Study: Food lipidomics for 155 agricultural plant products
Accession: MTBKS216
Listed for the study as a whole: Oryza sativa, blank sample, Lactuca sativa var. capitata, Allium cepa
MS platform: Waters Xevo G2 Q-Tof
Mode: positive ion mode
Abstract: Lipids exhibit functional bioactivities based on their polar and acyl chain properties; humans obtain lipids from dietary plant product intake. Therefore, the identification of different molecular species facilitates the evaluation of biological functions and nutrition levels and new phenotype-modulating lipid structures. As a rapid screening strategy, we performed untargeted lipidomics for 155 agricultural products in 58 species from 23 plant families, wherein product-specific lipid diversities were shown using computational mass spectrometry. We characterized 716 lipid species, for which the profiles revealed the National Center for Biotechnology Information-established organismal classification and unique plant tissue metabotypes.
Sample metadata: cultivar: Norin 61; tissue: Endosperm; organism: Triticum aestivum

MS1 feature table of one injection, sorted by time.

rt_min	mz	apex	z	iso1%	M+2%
2.00	570.4621	6.1e2	-	-	-
2.00	185.0803	5.9e2	-	-	-
2.00	299.2520	5.8e2	-	-	-
2.01	246.1673	8.4e2	-	-	-
2.01	269.1740	6.8e2	-	-	-
2.02	157.0869	1.2e3	-	-	-
2.02	438.3820	1.0e3	-	-	-
2.02	267.1480	8.2e2	-	-	-
2.03	391.2207	1.2e3	-	-	-
2.03	227.2012	8.2e2	-	-	-
2.03	376.2587	7.6e2	-	-	-
2.04	391.2259	1.2e3	-	-	-
2.04	261.2219	1.0e3	-	-	-
2.04	313.2752	1.0e3	-	-	-
2.04	181.1229	6.8e2	-	-	-
2.05	275.2566	1.5e3	-	-	-
2.05	318.1836	1.2e3	-	-	-
2.05	237.1519	6.8e2	-	-	-
2.06	144.9824	1.5e3	-	-	-
2.06	281.2495	6.9e2	-	-	-
2.06	137.0968	6.4e2	-	-	-
2.07	480.3114	9.8e2	-	-	-
2.07	295.1911	7.1e2	-	-	-
2.08	185.1201	7.7e2	-	-	-
2.08	258.1351	7.6e2	-	-	-
2.08	283.1551	7.0e2	-	-	-
2.09	155.1024	1.3e3	-	-	-
2.09	201.1111	9.2e2	-	-	-
2.09	288.1804	6.7e2	-	-	-
2.09	165.0925	7.5e2	-	-	-
2.10	171.1497	1.1e3	-	-	-
2.10	253.1818	8.4e2	-	-	-
2.10	215.1276	7.2e2	-	-	-
2.10	253.1342	6.0e2	-	-	-
2.10	267.1615	9.6e2	-	-	-
2.10	255.1949	7.1e2	-	-	-
2.10	280.1607	6.9e2	-	-	-
2.10	228.1288	6.3e2	-	-	-
2.10	274.1658	6.1e2	-	-	-
2.11	299.2575	8.0e2	-	-	-
2.11	257.1373	7.6e2	-	-	-
2.11	195.1225	6.0e2	-	-	-
2.12	115.0755	1.2e3	-	-	-
2.12	244.1551	8.9e2	-	-	-
2.12	171.0993	8.5e2	-	-	-
2.13	269.2473	1.2e3	-	-	-
2.13	272.1898	9.5e2	-	-	-
2.13	288.1781	9.5e2	-	-	-
2.13	211.0965	8.3e2	-	-	-
2.14	183.0964	1.7e3	-	-	-
2.14	347.2793	1.6e3	-	-	-
2.14	129.1026	9.5e2	-	-	-
2.14	269.1330	9.1e2	-	-	-
2.14	493.3355	8.5e2	-	-	-
2.14	101.0599	7.7e2	-	-	-
2.14	245.1400	7.6e2	-	-	-
2.16	531.2954	1.3e3	-	-	-
2.17	179.0679	1.2e3	-	-	-
2.17	255.2308	1.1e3	-	-	-
2.17	548.3670	8.3e2	-	-	-
2.18	686.3213	1.0e3	-	-	-
2.18	267.1473	9.6e2	-	-	-
2.18	318.1920	8.2e2	-	-	-
2.18	693.2437	5.8e2	-	-	-
2.20	353.3257	1.5e3	-	-	-
2.20	255.1570	1.0e3	-	-	-
2.21	274.1647	7.8e2	-	-	-
2.22	517.2929	1.2e3	-	-	-
2.22	139.0754	8.0e2	-	-	-
2.22	165.0926	5.9e2	-	-	-
2.23	213.1478	7.7e2	-	-	-
2.23	169.1262	6.2e2	-	-	-
2.24	146.9838	5.8e2	-	-	-
2.25	255.1647	9.5e2	-	-	-
2.25	520.3444	7.2e2	-	-	-
2.25	237.1523	6.4e2	-	-	-
2.25	262.1602	6.0e2	-	-	-
2.26	114.0921	9.7e2	-	-	-
2.26	209.1185	9.2e2	-	-	-
2.26	187.0965	8.2e2	-	-	-
2.26	358.2940	8.0e2	-	-	-
2.26	155.0694	7.1e2	-	-	-
2.26	139.0519	6.7e2	-	-	-
2.26	199.0958	6.1e2	-	-	-
2.27	283.2601	1.2e3	-	-	-
2.27	215.1290	8.7e2	-	-	-
2.27	304.1720	5.9e2	-	-	-
2.28	357.3003	1.6e3	1	31	-
2.28	239.1294	9.3e2	-	-	-
2.28	557.3076	8.9e2	-	-	-
2.28	256.2617	7.1e2	-	-	-
2.28	197.1538	6.8e2	-	-	-
2.28	260.1487	1.6e3	-	-	-
2.28	267.1538	1.0e3	-	-	-
2.28	353.3433	9.0e2	-	-	-
2.28	201.1137	8.4e2	-	-	-
2.29	280.2631	1.4e3	-	-	-
2.29	123.0808	1.4e3	-	-	-
2.29	255.1567	1.3e3	-	-	-
2.29	213.1146	1.2e3	-	-	-
2.29	267.1173	8.5e2	-	-	-
2.29	213.1526	8.2e2	-	-	-
2.29	185.0833	6.1e2	-	-	-
2.29	193.1461	6.9e2	-	-	-
2.29	568.3941	6.2e2	-	-	-
2.30	205.0862	1.7e3	-	-	-
2.30	171.1005	1.1e3	-	-	-
2.30	223.1305	8.1e2	-	-	-
2.30	195.1009	7.8e2	-	-	-
2.30	157.0863	1.2e3	-	-	-
2.30	171.1468	8.9e2	-	-	-
2.30	650.4404	7.1e2	-	-	-
2.30	187.1010	6.1e2	-	-	-
2.31	229.1443	1.5e3	-	-	-
2.31	197.1181	9.5e2	-	-	-
2.31	225.1498	9.4e2	-	-	-
2.31	283.2653	8.1e2	-	-	-
2.31	288.1834	7.3e2	-	-	-
2.31	113.0585	6.6e2	-	-	-
2.32	262.1637	6.4e2	-	-	-
2.32	362.2931	6.3e2	-	-	-
2.33	281.2486	1.2e3	-	-	-
2.33	119.0889	9.2e2	-	-	-
2.33	318.1459	8.5e2	-	-	-
2.33	199.1691	7.0e2	-	-	-
2.33	269.1718	6.6e2	-	-	-
2.36	223.1336	6.3e2	-	-	-
2.39	269.1415	1.1e3	-	-	-
2.40	255.1594	1.4e3	-	-	-
2.40	253.1457	6.6e2	-	-	-
2.40	255.1970	6.1e2	-	-	-
2.41	245.1405	1.0e3	-	-	-
2.42	288.1800	1.2e3	-	-	-
2.42	267.1471	1.0e3	-	-	-
2.42	197.1546	8.5e2	-	-	-
2.43	260.1532	1.7e3	-	-	-
2.43	467.3248	1.2e3	-	-	-
2.43	237.1453	7.0e2	-	-	-
2.43	143.0692	5.8e2	-	-	-
2.44	153.0912	1.5e3	-	-	-
2.44	209.1165	1.3e3	-	-	-
2.44	299.2598	8.2e2	-	-	-
2.44	167.0723	6.1e2	-	-	-
2.45	253.1423	1.2e3	-	-	-
2.45	271.2712	8.4e2	-	-	-
2.45	296.2542	6.7e2	-	-	-
2.45	283.1544	6.4e2	-	-	-
2.45	271.1591	6.0e2	-	-	-
2.45	127.0754	5.9e2	-	-	-
2.45	241.2198	5.8e2	-	-	-
2.45	146.9763	7.6e2	-	-	-
2.45	280.1588	7.5e2	-	-	-
2.45	385.1257	7.0e2	-	-	-
2.45	187.0977	6.9e2	-	-	-
2.46	211.0946	1.3e3	-	-	-
2.46	213.1514	9.5e2	-	-	-
2.46	129.1040	8.6e2	-	-	-
2.46	185.0817	8.0e2	-	-	-
2.46	114.0917	7.7e2	-	-	-
2.46	387.1247	7.5e2	-	-	-
2.46	286.1695	7.4e2	-	-	-
2.46	130.1592	6.2e2	-	-	-
2.46	265.1421	6.2e2	-	-	-
2.46	201.1129	1.1e3	-	-	-
2.46	271.1872	7.5e2	-	-	-
2.46	218.1356	7.3e2	-	-	-
2.46	199.1701	7.0e2	-	-	-
2.46	181.0867	5.9e2	-	-	-
2.48	348.2835	1.6e3	-	-	-
2.48	225.1162	6.1e2	-	-	-
2.49	239.1268	1.0e3	-	-	-
2.49	125.0967	8.1e2	-	-	-
2.49	271.1505	5.9e2	-	-	-
2.50	244.1528	8.6e2	-	-	-
2.50	146.9801	6.7e2	-	-	-
2.50	213.1135	1.3e3	-	-	-
2.50	227.1991	1.0e3	-	-	-
2.50	253.1789	7.9e2	-	-	-
2.50	169.1249	7.2e2	-	-	-
2.50	413.3605	6.2e2	-	-	-
2.51	144.9829	1.4e3	-	-	-
2.51	311.1464	7.0e2	-	-	-
2.51	101.0583	6.2e2	-	-	-
2.51	127.1119	6.1e2	-	-	-
2.51	183.1053	1.8e3	-	-	-
2.51	171.1029	1.1e3	-	-	-
2.51	262.1669	1.1e3	-	-	-
2.51	255.1957	9.3e2	-	-	-
2.52	353.3409	1.4e3	-	-	-
2.52	251.1823	1.2e3	-	-	-
2.52	173.1185	7.4e2	-	-	-
2.52	199.0994	7.2e2	-	-	-
2.52	155.0691	6.1e2	-	-	-
2.53	167.1064	1.3e3	-	-	-
2.53	243.1249	6.4e2	-	-	-
2.54	171.1476	1.0e3	-	-	-
2.54	246.1699	8.4e2	-	-	-
2.54	204.1215	6.3e2	-	-	-
2.54	283.1572	1.0e3	-	-	-
2.54	223.1317	8.2e2	-	-	-
